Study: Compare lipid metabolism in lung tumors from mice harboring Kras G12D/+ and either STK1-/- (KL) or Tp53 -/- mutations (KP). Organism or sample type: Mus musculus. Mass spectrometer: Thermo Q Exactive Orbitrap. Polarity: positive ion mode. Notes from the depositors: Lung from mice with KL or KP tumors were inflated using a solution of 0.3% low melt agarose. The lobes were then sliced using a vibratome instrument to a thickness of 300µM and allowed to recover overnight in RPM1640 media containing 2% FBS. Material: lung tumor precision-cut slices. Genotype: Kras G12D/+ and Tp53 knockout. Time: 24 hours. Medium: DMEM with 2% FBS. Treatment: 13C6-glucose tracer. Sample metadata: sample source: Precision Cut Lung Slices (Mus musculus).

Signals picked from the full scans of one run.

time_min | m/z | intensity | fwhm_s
14.03 | 632.561 | 4.1e6 | 6
14.03 | 626.572 | 1.3e6 | 8
14.03 | 856.678 | 9.2e5 | 9
14.04 | 826.720 | 2.4e6 | 6
14.04 | 647.562 | 1.2e6 | 5
14.04 | 658.650 | 1.0e6 | 5
14.05 | 838.713 | 1.1e7 | 6
14.06 | 845.732 | 6.7e6 | 13
14.06 | 830.719 | 1.5e6 | 7
14.06 | 676.660 | 1.3e6 | 6
14.06 | 591.535 | 1.2e6 | 7
14.06 | 629.581 | 9.2e5 | 5
14.07 | 894.695 | 3.4e6 | 13
14.07 | 897.706 | 1.6e6 | 10
14.08 | 799.669 | 2.9e6 | 8
14.09 | 829.746 | 7.6e6 | 8
14.09 | 833.760 | 6.7e6 | 8
14.09 | 853.655 | 2.7e6 | 9
14.09 | 843.791 | 1.5e6 | 7
14.09 | 587.540 | 1.9e6 | 7
14.10 | 823.728 | 9.0e6 | 13
14.10 | 827.740 | 6.3e6 | 8
14.10 | 839.781 | 1.6e6 | 7
14.10 | 898.707 | 1.1e6 | 10
14.11 | 825.735 | 4.7e6 | 13
14.11 | 1659.420 | 2.1e6 | 6
14.11 | 654.639 | 2.0e6 | 6
14.11 | 838.631 | 1.3e6 | 4
14.11 | 845.801 | 1.1e6 | 7
14.13 | 1656.409 | 7.0e6 | 7
14.13 | 636.629 | 1.3e6 | 6
14.14 | 668.624 | 1.6e6 | 10
14.14 | 568.566 | 1.1e6 | 6
14.15 | 808.622 | 1.7e6 | 6
14.15 | 826.668 | 1.4e6 | 10
14.15 | 848.742 | 1.2e6 | 14
14.16 | 941.743 | 1.5e6 | 14
14.16 | 1682.425 | 1.5e6 | 6
14.16 | 680.655 | 9.6e5 | 6
14.17 | 1244.220 | 2.4e6 | 5
14.17 | 888.783 | 1.1e6 | 23
14.17 | 1266.203 | 9.6e5 | 4
14.18 | 863.697 | 8.9e6 | 8
14.18 | 667.622 | 5.7e6 | 16
14.18 | 644.595 | 5.6e6 | 5
14.18 | 847.735 | 2.3e6 | 9
14.18 | 586.592 | 2.3e6 | 5
14.18 | 884.770 | 1.5e6 | 25
14.18 | 681.660 | 1.4e6 | 3
14.18 | 880.677 | 1.3e6 | 9
14.18 | 1004.789 | 9.7e5 | 9
14.18 | 658.577 | 9.4e5 | 4
14.19 | 876.684 | 1.4e6 | 8
14.20 | 555.535 | 1.0e7 | 5
14.20 | 940.739 | 2.1e6 | 18
14.20 | 647.561 | 1.9e6 | 4
14.21 | 818.664 | 5.1e6 | 9
14.21 | 1270.235 | 5.1e6 | 5
14.21 | 1292.218 | 3.4e6 | 4
14.21 | 887.780 | 1.8e6 | 23
14.21 | 906.260 | 1.4e6 | 6
14.21 | 834.637 | 1.3e6 | 7
14.21 | 829.687 | 1.2e6 | 18
14.22 | 654.666 | 1.6e6 | 9
14.22 | 677.655 | 1.1e6 | 5
14.22 | 821.674 | 2.3e6 | 9
14.22 | 907.260 | 1.3e6 | 5
14.23 | 570.546 | 4.8e6 | 7
14.23 | 828.684 | 2.6e6 | 17
14.23 | 1303.296 | 1.9e6 | 5
14.23 | 636.656 | 1.3e6 | 6
14.23 | 820.670 | 1.2e6 | 8
14.23 | 660.669 | 1.0e6 | 8
14.23 | 1325.278 | 9.6e5 | 5
14.24 | 622.578 | 6.6e6 | 9
14.24 | 553.519 | 3.2e6 | 7
14.25 | 687.588 | 2.4e6 | 8
14.25 | 1507.395 | 9.9e5 | 3
14.26 | 612.608 | 8.1e6 | 6
14.26 | 819.667 | 2.6e6 | 8
14.26 | 822.677 | 1.4e6 | 10
14.27 | 600.608 | 1.2e6 | 5
14.28 | 686.585 | 5.4e6 | 7
14.28 | 707.677 | 4.4e6 | 14
14.28 | 812.673 | 9.6e5 | 48
14.29 | 823.742 | 2.2e6 | 6
14.29 | 810.638 | 1.4e6 | 7
14.30 | 814.713 | 5.4e6 | 7
14.30 | 920.852 | 2.6e6 | 14
14.30 | 902.700 | 1.1e6 | 7
14.31 | 847.689 | 7.7e6 | 11
14.31 | 790.692 | 3.8e6 | 15
14.31 | 824.746 | 3.4e6 | 6
14.31 | 652.587 | 1.1e6 | 8
14.32 | 652.659 | 2.4e6 | 5
14.32 | 634.576 | 1.9e6 | 5
14.32 | 597.545 | 1.2e6 | 6
14.33 | 622.537 | 2.5e6 | 5
14.33 | 619.528 | 1.8e6 | 5
14.33 | 600.555 | 1.5e6 | 6
14.33 | 866.662 | 1.3e6 | 16
14.34 | 852.684 | 4.1e6 | 8
14.34 | 858.740 | 2.9e6 | 6
14.35 | 919.849 | 4.0e6 | 19
14.35 | 791.696 | 2.0e6 | 12
14.36 | 866.723 | 9.4e6 | 13
14.36 | 753.428 | 2.8e6 | 6
14.36 | 845.663 | 1.5e6 | 7
14.36 | 976.814 | 1.2e6 | 6
14.36 | 832.774 | 1.1e6 | 10
14.36 | 885.773 | 9.9e5 | 22
14.36 | 864.759 | 9.3e5 | 7
14.36 | 867.729 | 8.7e6 | 13
14.36 | 846.749 | 4.5e6 | 6
14.36 | 956.807 | 1.5e6 | 12
14.37 | 577.518 | 6.9e6 | 7
14.37 | 1225.139 | 2.2e6 | 6
14.37 | 636.639 | 1.8e6 | 7
14.38 | 754.431 | 9.5e5 | 6
14.39 | 847.753 | 2.0e6 | 6
14.40 | 652.642 | 5.6e6 | 6
14.40 | 868.733 | 4.1e6 | 10
14.40 | 878.700 | 3.6e6 | 9
14.40 | 888.802 | 2.2e6 | 13
14.40 | 632.570 | 1.9e6 | 5
14.40 | 1226.142 | 1.7e6 | 6
14.40 | 540.534 | 1.1e6 | 8
14.41 | 634.632 | 4.1e6 | 15
14.41 | 826.714 | 3.9e6 | 6
14.41 | 772.688 | 2.6e6 | 15
14.41 | 654.649 | 2.4e6 | 7
14.41 | 958.823 | 1.7e6 | 15
14.41 | 1529.380 | 1.5e6 | 14
14.41 | 601.518 | 1.5e6 | 7
14.41 | 1323.272 | 1.3e6 | 8
14.41 | 850.699 | 9.9e5 | 19
14.42 | 596.561 | 1.1e7 | 6
14.42 | 876.648 | 5.3e6 | 7
14.42 | 861.743 | 1.4e6 | 7
14.42 | 1344.249 | 1.4e6 | 5
14.43 | 832.733 | 2.4e6 | 7
14.43 | 879.703 | 1.8e6 | 8
14.43 | 889.805 | 1.2e6 | 15
14.43 | 955.852 | 1.9e6 | 17
14.43 | 1322.268 | 1.5e6 | 7
14.43 | 808.703 | 1.1e6 | 6
14.44 | 653.550 | 2.1e6 | 12
14.44 | 854.700 | 1.8e6 | 10
14.45 | 892.677 | 9.5e5 | 13
14.46 | 958.880 | 5.8e6 | 44
14.46 | 914.817 | 2.3e6 | 25
14.47 | 670.577 | 1.0e7 | 6
14.47 | 954.848 | 2.6e6 | 20
14.47 | 654.553 | 1.4e6 | 12
14.48 | 839.698 | 4.5e6 | 9
14.48 | 835.777 | 9.3e5 | 4
14.49 | 821.730 | 9.2e6 | 8
14.49 | 696.626 | 8.7e6 | 7
14.49 | 628.642 | 3.0e6 | 5
14.49 | 897.731 | 2.4e6 | 22
14.49 | 646.612 | 2.0e6 | 9
14.49 | 1011.915 | 1.6e6 | 44
14.49 | 648.554 | 1.4e6 | 6
14.49 | 712.600 | 1.3e6 | 6
14.49 | 833.771 | 1.1e6 | 6
14.49 | 827.750 | 1.1e6 | 6
14.49 | 870.738 | 1.0e6 | 13
14.50 | 918.695 | 7.5e6 | 8
14.50 | 645.543 | 2.8e6 | 7
14.50 | 606.619 | 1.3e6 | 10
14.50 | 623.561 | 2.0e6 | 8
14.50 | 829.756 | 1.6e6 | 5
14.51 | 694.617 | 1.2e6 | 17
14.52 | 690.603 | 7.8e6 | 7
14.52 | 609.564 | 4.9e6 | 7
14.52 | 626.571 | 1.0e6 | 7
14.53 | 603.533 | 5.7e6 | 8
14.53 | 646.547 | 1.3e6 | 7
14.53 | 673.576 | 1.2e6 | 7
14.53 | 847.294 | 1.1e6 | 6
14.53 | 657.577 | 9.8e5 | 11
14.53 | 887.821 | 9.3e5 | 21
14.54 | 633.638 | 2.9e6 | 10
14.54 | 693.613 | 2.2e6 | 7
14.54 | 915.820 | 1.5e6 | 18
14.54 | 918.745 | 1.5e6 | 15
14.54 | 810.792 | 1.4e6 | 19
14.54 | 846.293 | 1.3e6 | 6
14.54 | 982.822 | 1.1e6 | 21
14.54 | 874.631 | 9.8e5 | 5
14.55 | 906.791 | 1.0e7 | 23
14.55 | 947.880 | 1.8e6 | 24
14.55 | 851.698 | 1.8e6 | 9
14.56 | 947.790 | 1.7e6 | 25
14.56 | 1499.412 | 1.4e6 | 16
14.56 | 929.827 | 3.7e6 | 31
14.56 | 945.714 | 1.2e6 | 7
14.56 | 1501.410 | 1.2e6 | 17
14.57 | 990.755 | 1.0e7 | 11
14.57 | 863.781 | 3.4e6 | 17
